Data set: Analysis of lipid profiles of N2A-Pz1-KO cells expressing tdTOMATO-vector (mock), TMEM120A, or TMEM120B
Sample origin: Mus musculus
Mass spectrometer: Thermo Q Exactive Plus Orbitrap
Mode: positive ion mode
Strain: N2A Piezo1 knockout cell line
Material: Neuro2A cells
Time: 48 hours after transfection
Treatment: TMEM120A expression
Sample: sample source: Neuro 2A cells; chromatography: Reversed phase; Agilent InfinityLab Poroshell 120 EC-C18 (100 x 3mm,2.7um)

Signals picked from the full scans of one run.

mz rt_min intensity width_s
797.614 13.76 1.7e5 3
577.493 13.76 1.4e5 4
703.545 13.77 6.3e5 13
448.326 13.77 4.7e5 20
759.919 13.77 1.8e5 5
813.608 13.78 3.8e5 10
760.867 13.78 2.3e5 5
463.345 13.78 2.0e5 5
773.613 13.78 1.9e5 8
949.282 13.79 6.6e5 9
776.557 13.79 5.3e5 11
874.707 13.79 4.4e5 15
801.325 13.79 2.6e5 11
933.259 13.80 3.4e5 16
1164.371 13.80 3.4e5 6
392.287 13.80 3.3e5 6
865.634 13.80 3.3e5 18
822.363 13.81 8.2e5 13
888.722 13.81 7.7e5 9
690.542 13.81 3.6e5 23
798.092 13.81 2.7e5 11
764.314 13.81 2.6e5 5
846.277 13.81 2.1e5 9
577.501 13.81 1.7e5 4
372.318 13.81 1.6e5 9
594.943 13.81 1.3e5 4
786.316 13.82 3.7e5 12
379.251 13.82 3.3e5 13
873.704 13.83 7.7e5 11
860.615 13.83 6.5e5 10
764.614 13.83 1.6e5 7
564.534 13.83 5.2e5 12
343.153 13.83 3.0e5 8
833.586 13.83 2.0e5 5
1196.824 13.84 3.2e5 4
745.621 13.85 5.6e5 12
557.496 13.85 4.2e5 10
889.726 13.85 3.7e5 11
780.574 13.85 2.2e5 7
808.641 13.86 5.1e5 12
821.709 13.86 3.2e5 10
565.537 13.86 3.1e5 10
731.540 13.86 2.1e5 3
603.514 13.86 1.9e5 7
419.315 13.87 7.0e5 18
462.342 13.87 6.6e5 10
806.360 13.87 5.8e5 4
848.635 13.87 3.6e5 10
704.549 13.87 1.3e5 7
771.560 13.88 5.2e5 6
845.672 13.88 2.3e5 7
835.660 13.88 2.0e5 5
864.631 13.89 6.4e5 12
802.346 13.89 1.9e5 4
315.122 13.89 1.7e5 7
789.334 13.89 6.9e5 9
809.648 13.89 2.7e5 16
804.610 13.89 2.7e5 10
521.456 13.89 1.8e5 3
790.630 13.90 3.7e5 5
848.663 13.90 3.5e5 13
432.331 13.90 3.2e5 10
807.694 13.90 2.0e5 6
765.087 13.90 1.7e5 6
814.533 13.91 3.3e5 15
822.712 13.91 2.2e5 7
869.672 13.91 2.2e5 9
383.203 13.91 1.9e5 8
538.538 13.92 3.3e5 8
492.404 13.92 1.7e5 5
447.346 13.93 3.6e5 22
861.617 13.93 3.4e5 10
679.546 13.93 3.3e5 11
824.614 13.93 2.7e5 12
890.646 13.93 2.3e5 9
544.493 13.93 1.8e5 7
822.599 13.93 1.8e5 7
847.725 13.94 8.6e5 7
834.656 13.94 3.8e5 8
803.623 13.94 2.3e5 5
771.634 13.94 2.2e5 10
463.345 13.94 1.5e5 5
898.249 13.96 3.6e5 9
791.538 13.96 3.6e5 10
716.557 13.96 2.6e5 15
552.534 13.96 2.4e5 8
870.620 13.96 2.4e5 3
782.604 13.96 2.3e5 15
750.616 13.96 7.2e5 10
583.529 13.96 3.0e5 6
777.608 13.96 2.9e5 7
613.643 13.96 2.6e5 8
452.482 13.96 2.5e5 9
309.226 13.96 2.4e5 27
488.467 13.96 2.4e5 8
797.651 13.96 2.0e5 7
873.740 13.96 1.8e5 3
449.329 13.96 1.7e5 6
453.485 13.96 1.4e5 4
678.542 13.97 7.9e5 10
537.535 13.97 7.4e5 10
833.708 13.97 4.4e5 6
818.569 13.97 4.1e5 6
541.538 13.97 4.0e5 8
805.612 13.97 1.4e5 4
380.279 13.97 1.4e5 3
626.655 13.98 6.3e5 8
862.631 13.98 5.7e5 15
660.540 13.98 5.2e5 12
547.517 13.98 4.0e5 6
905.351 13.98 3.8e5 11
730.564 13.98 3.3e5 5
844.639 13.98 3.0e5 8
776.632 13.98 2.7e5 8
849.704 13.98 2.4e5 5
619.569 13.98 2.4e5 4
791.341 13.98 1.7e5 4
612.639 13.99 5.0e5 6
685.202 13.99 4.5e5 9
686.199 13.99 3.5e5 9
533.883 13.99 1.4e5 5
529.461 14.00 2.4e5 6
632.524 14.00 2.1e5 13
819.572 14.00 2.0e5 9
863.634 14.01 4.6e5 6
850.651 14.01 3.4e5 13
627.658 14.01 3.2e5 7
799.099 14.01 2.3e5 3
1149.797 14.01 2.0e5 5
527.541 14.02 6.2e5 7
484.450 14.02 5.7e5 10
756.634 14.02 4.5e5 10
845.642 14.02 2.2e5 10
582.628 14.02 1.5e5 3
781.616 14.02 2.2e5 3
603.516 14.02 1.1e5 7
481.508 14.03 7.6e5 10
735.608 14.03 7.5e5 15
608.524 14.03 5.4e5 13
784.620 14.03 4.1e5 12
816.573 14.04 2.3e5 6
888.325 14.05 4.6e5 8
757.637 14.05 2.7e5 12
889.735 14.06 7.3e5 12
778.589 14.06 3.1e5 11
736.611 14.06 2.4e5 11
591.946 14.06 1.5e5 5
720.555 14.07 8.3e5 13
737.546 14.07 5.9e5 12
820.583 14.07 4.4e5 16
548.539 14.07 4.4e5 11
686.556 14.07 3.4e5 10
787.908 14.07 1.6e5 4
787.658 14.08 5.6e5 10
482.512 14.08 2.8e5 11
485.454 14.08 2.3e5 11
874.642 14.08 1.8e5 5
850.679 14.08 7.0e5 11
799.606 14.08 6.8e5 14
872.636 14.08 6.6e5 16
890.738 14.08 4.1e5 12
779.102 14.08 2.7e5 10
780.610 14.08 2.5e5 9
797.580 14.08 2.5e5 3
551.310 14.08 1.8e5 9
693.561 14.08 1.6e5 13
789.317 14.08 1.5e5 3
875.719 14.09 4.0e5 14
721.557 14.09 3.9e5 12
694.495 14.09 2.3e5 10
399.250 14.09 1.8e5 11
779.577 14.10 7.3e5 13
847.689 14.10 2.5e5 10
724.513 14.10 1.6e5 12
805.358 14.11 6.4e5 13
806.625 14.11 5.1e5 14
818.642 14.11 3.3e5 10
821.586 14.11 2.1e5 18
813.116 14.12 3.1e5 13
779.592 14.12 2.3e5 9
609.527 14.12 2.3e5 15
891.741 14.12 2.1e5 7
870.654 14.12 2.0e5 11
379.251 14.12 1.8e5 5
707.567 14.13 2.6e5 9
607.380 14.13 2.2e5 8
1021.348 14.13 1.5e5 9
360.180 14.13 1.5e5 6
618.566 14.14 6.6e5 11
962.294 14.14 5.0e5 10
826.631 14.14 4.2e5 15
873.639 14.14 3.4e5 16
529.461 14.14 1.9e5 5
568.556 14.14 1.6e5 12
560.515 14.15 4.8e5 13
723.510 14.15 3.1e5 9
721.505 14.15 2.1e5 12
564.467 14.15 1.3e5 12
732.607 14.15 1.2e5 4
610.183 14.15 1.2e5 3
